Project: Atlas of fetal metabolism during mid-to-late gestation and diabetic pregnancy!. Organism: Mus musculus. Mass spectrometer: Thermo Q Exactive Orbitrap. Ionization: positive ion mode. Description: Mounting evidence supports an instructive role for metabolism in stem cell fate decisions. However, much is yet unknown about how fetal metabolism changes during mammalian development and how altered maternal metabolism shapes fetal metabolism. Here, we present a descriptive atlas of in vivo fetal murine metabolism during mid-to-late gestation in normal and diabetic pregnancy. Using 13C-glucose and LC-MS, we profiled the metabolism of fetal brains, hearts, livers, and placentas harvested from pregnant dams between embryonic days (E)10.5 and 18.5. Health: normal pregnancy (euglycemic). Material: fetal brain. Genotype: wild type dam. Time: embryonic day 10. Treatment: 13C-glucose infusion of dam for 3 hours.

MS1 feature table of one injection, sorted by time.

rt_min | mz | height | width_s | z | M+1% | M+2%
7.48 | 92.017 | 7.8e4 | 19 | - | - | -
7.48 | 360.055 | 5.0e4 | 19 | - | - | -
7.48 | 130.010 | 4.8e4 | 22 | - | - | -
7.48 | 542.067 | 3.5e4 | 22 | - | - | -
7.48 | 327.008 | 3.1e4 | 22 | - | - | -
7.48 | 633.116 | 3.1e4 | 13 | - | - | -
7.48 | 237.037 | 2.7e4 | 16 | - | - | -
7.48 | 246.021 | 2.5e4 | 29 | - | - | -
7.48 | 337.109 | 2.1e4 | 13 | - | - | -
7.54 | 485.070 | 1.5e5 | 22 | - | - | -
7.54 | 152.093 | 1.2e5 | 26 | - | - | -
7.54 | 101.071 | 1.1e5 | 26 | - | - | -
7.54 | 789.129 | 1.0e5 | 22 | 1 | 38 | -
7.54 | 351.079 | 9.6e4 | 25 | - | - | -
7.54 | 212.084 | 9.6e4 | 13 | - | - | -
7.54 | 102.128 | 9.5e4 | 19 | - | - | -
7.54 | 144.982 | 9.4e4 | 279 | - | - | -
7.54 | 156.128 | 9.1e4 | 42 | - | - | -
7.54 | 334.066 | 8.2e4 | 16 | 2 | 33 | -
7.54 | 171.076 | 7.8e4 | 22 | - | - | -
7.54 | 136.061 | 6.6e4 | 38 | - | - | -
7.54 | 353.086 | 6.3e4 | 22 | - | - | -
7.54 | 522.119 | 6.0e4 | 19 | - | - | -
7.54 | 146.165 | 5.6e4 | 60 | - | - | -
7.54 | 73.790 | 5.2e4 | 19 | - | - | -
7.54 | 87.056 | 4.7e4 | 29 | - | - | -
7.54 | 272.090 | 4.5e4 | 13 | - | - | -
7.54 | 757.080 | 4.4e4 | 13 | - | - | -
7.54 | 914.142 | 4.0e4 | 19 | - | - | -
7.54 | 508.103 | 4.0e4 | 16 | - | - | -
7.54 | 133.102 | 4.0e4 | 19 | - | - | -
7.54 | 335.069 | 3.3e4 | 13 | - | - | -
7.54 | 230.044 | 2.9e4 | 45 | - | - | -
7.54 | 208.190 | 2.8e4 | 22 | - | - | -
7.54 | 391.283 | 2.6e4 | 25 | - | - | -
7.54 | 131.047 | 1.8e4 | 13 | - | - | -
7.54 | 161.092 | 1.8e4 | 16 | - | - | -
7.59 | 321.114 | 1.3e5 | 22 | - | - | -
7.59 | 147.053 | 1.3e5 | 16 | - | - | -
7.59 | 123.055 | 1.2e5 | 29 | - | - | -
7.59 | 156.097 | 1.2e5 | 25 | - | - | -
7.59 | 147.084 | 1.1e5 | 25 | - | - | -
7.59 | 190.118 | 9.9e4 | 22 | - | - | -
7.59 | 156.026 | 9.6e4 | 22 | - | - | -
7.59 | 156.129 | 8.4e4 | 29 | - | - | -
7.59 | 258.075 | 7.7e4 | 26 | - | - | -
7.59 | 669.132 | 7.3e4 | 22 | - | - | -
7.59 | 147.063 | 7.1e4 | 19 | - | - | -
7.59 | 195.088 | 3.4e4 | 19 | - | - | -
7.59 | 426.047 | 3.2e4 | 16 | - | - | -
7.59 | 85.048 | 2.5e4 | 28 | - | - | -
7.59 | 367.150 | 2.4e4 | 13 | - | - | -
7.64 | 146.092 | 1.4e5 | 19 | - | - | -
7.64 | 149.023 | 1.3e5 | 48 | - | - | -
7.64 | 344.148 | 4.8e4 | 19 | - | - | -
7.64 | 116.034 | 4.4e4 | 19 | - | - | -
7.64 | 382.037 | 4.1e4 | 19 | - | - | -
7.64 | 167.034 | 3.8e4 | 13 | - | - | -
7.64 | 302.145 | 3.7e4 | 29 | - | - | -
7.64 | 163.061 | 3.7e4 | 16 | - | - | -
7.64 | 133.044 | 3.4e4 | 13 | - | - | -
7.64 | 251.069 | 2.9e4 | 13 | - | - | -
7.64 | 172.152 | 2.9e4 | 22 | - | - | -
7.64 | 112.051 | 2.9e4 | 13 | - | - | -
7.64 | 163.978 | 2.8e4 | 13 | - | - | -
7.70 | 473.119 | 1.5e5 | 22 | - | - | -
7.70 | 169.058 | 1.3e5 | 19 | - | - | -
7.70 | 156.055 | 1.2e5 | 29 | - | - | -
7.70 | 157.074 | 1.2e5 | 42 | - | - | -
7.70 | 156.025 | 1.2e5 | 38 | - | - | -
7.70 | 212.085 | 1.0e5 | 16 | - | - | -
7.70 | 220.081 | 9.6e4 | 19 | - | - | -
7.70 | 212.131 | 8.4e4 | 32 | - | - | -
7.70 | 156.100 | 7.5e4 | 19 | - | - | -
7.70 | 156.083 | 7.0e4 | 16 | - | - | -
7.70 | 122.081 | 5.9e4 | 25 | - | - | -
7.70 | 550.159 | 5.5e4 | 19 | - | - | -
7.70 | 245.113 | 3.4e4 | 22 | - | - | -
7.70 | 323.144 | 2.9e4 | 16 | - | - | -
7.70 | 156.103 | 2.7e4 | 22 | - | - | -
7.70 | 272.171 | 2.4e4 | 16 | - | - | -
7.70 | 82.052 | 1.8e4 | 13 | - | - | -
7.75 | 219.097 | 9.8e4 | 16 | - | - | -
7.75 | 433.105 | 9.5e4 | 16 | - | - | -
7.75 | 171.017 | 4.4e4 | 13 | - | - | -
7.75 | 308.031 | 3.9e4 | 16 | - | - | -
7.75 | 657.273 | 3.5e4 | 13 | - | - | -
7.75 | 299.305 | 1.9e4 | 25 | - | - | -
7.80 | 331.069 | 1.4e5 | 22 | - | - | -
7.80 | 148.039 | 1.2e5 | 15 | - | - | -
7.80 | 519.178 | 1.1e5 | 19 | 1 | 21 | -
7.80 | 360.149 | 8.9e4 | 60 | 1 | 37 | -
7.80 | 98.983 | 8.3e4 | 12 | - | - | -
7.80 | 233.076 | 7.9e4 | 16 | - | - | -
7.80 | 86.060 | 7.0e4 | 22 | - | - | -
7.80 | 346.046 | 6.9e4 | 13 | - | - | -
7.80 | 87.045 | 5.8e4 | 19 | - | - | -
7.80 | 250.051 | 5.6e4 | 13 | - | - | -
7.80 | 265.023 | 5.3e4 | 16 | - | - | -
7.86 | 359.147 | 1.2e5 | 37 | - | - | -
7.86 | 629.252 | 1.1e5 | 15 | - | - | -
7.86 | 148.067 | 9.4e4 | 22 | - | - | -
7.86 | 238.045 | 5.7e4 | 12 | - | - | -
7.86 | 383.217 | 4.1e4 | 32 | - | - | -
7.86 | 152.072 | 2.5e4 | 12 | - | - | -
7.91 | 148.081 | 1.4e5 | 15 | - | - | -
7.91 | 148.042 | 1.4e5 | 18 | - | - | -
7.91 | 263.054 | 1.3e5 | 53 | - | - | -
7.91 | 148.053 | 8.3e4 | 28 | - | - | -
7.91 | 86.096 | 7.1e4 | 15 | - | - | -
7.91 | 71.072 | 4.4e4 | 15 | - | - | -
7.96 | 367.216 | 1.5e5 | 22 | - | - | -
7.96 | 79.022 | 1.4e5 | 635 | - | - | -
7.96 | 203.114 | 8.4e4 | 25 | - | - | -
7.96 | 80.973 | 7.7e4 | 18 | - | - | -
7.96 | 183.864 | 6.4e4 | 25 | - | - | -
7.96 | 421.111 | 5.5e4 | 22 | - | - | -
7.96 | 98.981 | 3.8e4 | 12 | - | - | -
7.96 | 109.060 | 3.5e4 | 12 | - | - | -
8.00 | 102.055 | 1.5e5 | 28 | - | - | -
8.00 | 86.096 | 1.3e5 | 16 | - | - | -
8.00 | 84.045 | 8.6e4 | 25 | - | - | -
8.00 | 149.057 | 8.4e4 | 28 | - | - | -
8.00 | 91.784 | 7.8e4 | 18 | - | - | -
8.00 | 71.073 | 6.7e4 | 16 | - | - | -
8.00 | 377.150 | 5.5e4 | 22 | - | - | -
8.00 | 91.286 | 5.3e4 | 19 | - | - | -
8.00 | 104.106 | 4.7e4 | 25 | - | - | -
8.00 | 149.016 | 4.6e4 | 18 | - | - | -
8.00 | 799.239 | 4.5e4 | 28 | - | - | -
8.00 | 149.059 | 4.3e4 | 25 | - | - | -
8.00 | 113.000 | 4.1e4 | 18 | - | - | -
8.06 | 378.123 | 1.5e5 | 19 | 2 | 49 | -
8.06 | 318.047 | 7.6e4 | 22 | - | - | -
8.06 | 449.087 | 6.0e4 | 25 | - | - | -
8.06 | 242.126 | 6.0e4 | 22 | - | - | -
8.06 | 339.107 | 5.8e4 | 15 | - | - | -
8.06 | 417.142 | 5.4e4 | 28 | - | - | -
8.06 | 151.067 | 5.2e4 | 22 | - | - | -
8.06 | 175.108 | 4.4e4 | 28 | - | - | -
8.06 | 265.080 | 4.1e4 | 25 | - | - | -
8.06 | 148.035 | 3.8e4 | 25 | - | - | -
8.11 | 168.044 | 1.2e5 | 22 | - | - | -
8.11 | 184.120 | 8.9e4 | 25 | - | - | -
8.11 | 246.079 | 8.4e4 | 37 | - | - | -
8.11 | 473.137 | 7.0e4 | 31 | - | - | -
8.11 | 183.867 | 5.1e4 | 13 | - | - | -
8.11 | 351.109 | 4.6e4 | 19 | - | - | -
8.16 | 264.047 | 9.3e4 | 53 | - | - | -
8.16 | 159.076 | 7.7e4 | 22 | - | - | -
8.16 | 345.142 | 5.2e4 | 16 | - | - | -
8.16 | 285.119 | 5.1e4 | 19 | - | - | -
8.16 | 336.139 | 5.1e4 | 13 | - | - | -
8.16 | 264.054 | 4.0e4 | 32 | - | - | -
8.22 | 402.154 | 1.6e5 | 25 | - | - | -
8.22 | 158.045 | 1.6e5 | 19 | - | - | -
8.22 | 263.049 | 1.0e5 | 53 | - | - | -
8.22 | 284.032 | 9.2e4 | 13 | - | - | -
8.22 | 381.102 | 7.5e4 | 16 | - | - | -
8.22 | 423.182 | 3.0e4 | 13 | - | - | -
8.22 | 98.060 | 1.7e4 | 16 | - | - | -
8.27 | 373.163 | 1.6e5 | 19 | 1 | 15 | -
8.27 | 137.055 | 1.0e5 | 22 | - | - | -
8.27 | 428.178 | 9.7e4 | 16 | - | - | -
8.27 | 339.092 | 8.3e4 | 16 | - | - | -
8.27 | 404.161 | 7.9e4 | 19 | - | - | -
8.27 | 249.053 | 7.3e4 | 16 | - | - | -
8.27 | 212.009 | 6.4e4 | 35 | - | - | -
8.27 | 200.031 | 6.1e4 | 9 | - | - | -
8.27 | 116.034 | 5.8e4 | 22 | - | - | -
8.27 | 198.037 | 5.3e4 | 12 | - | - | -
8.27 | 88.040 | 5.1e4 | 22 | - | - | -
8.27 | 162.054 | 3.7e4 | 19 | - | - | -
8.27 | 250.093 | 3.0e4 | 19 | - | - | -
8.27 | 164.092 | 2.9e4 | 491 | - | - | -
8.32 | 156.026 | 7.0e4 | 51 | - | - | -
8.32 | 157.074 | 6.0e4 | 55 | - | - | -
8.32 | 156.128 | 4.6e4 | 29 | - | - | -
8.32 | 146.980 | 3.8e4 | 216 | - | - | -
8.32 | 161.128 | 3.1e4 | 19 | - | - | -
8.32 | 271.103 | 3.1e4 | 13 | - | - | -
8.32 | 187.019 | 2.8e4 | 16 | - | - | -
8.32 | 134.004 | 2.7e4 | 16 | - | - | -
8.32 | 617.179 | 2.5e4 | 42 | - | - | -
8.32 | 168.069 | 2.2e4 | 102 | - | - | -
8.32 | 262.163 | 1.9e4 | 25 | - | - | -
8.32 | 161.092 | 9.5e3 | 16 | - | - | -
8.37 | 173.021 | 1.4e5 | 19 | - | - | -
8.37 | 489.114 | 1.4e5 | 19 | 1 | 25 | -
8.37 | 88.113 | 9.2e4 | 19 | - | - | -
8.37 | 365.105 | 7.8e4 | 22 | - | - | -
8.37 | 238.092 | 4.7e4 | 25 | - | - | -
8.37 | 306.075 | 3.9e4 | 22 | - | - | -
8.37 | 156.082 | 3.8e4 | 25 | - | - | -
8.37 | 195.003 | 3.3e4 | 13 | - | - | -
8.37 | 298.099 | 3.1e4 | 16 | - | - | -
8.37 | 456.200 | 2.9e4 | 13 | - | - | -
8.37 | 134.081 | 2.4e4 | 22 | - | - | -
8.37 | 432.237 | 1.9e4 | 154 | - | - | -
8.37 | 112.051 | 1.8e4 | 32 | - | - | -
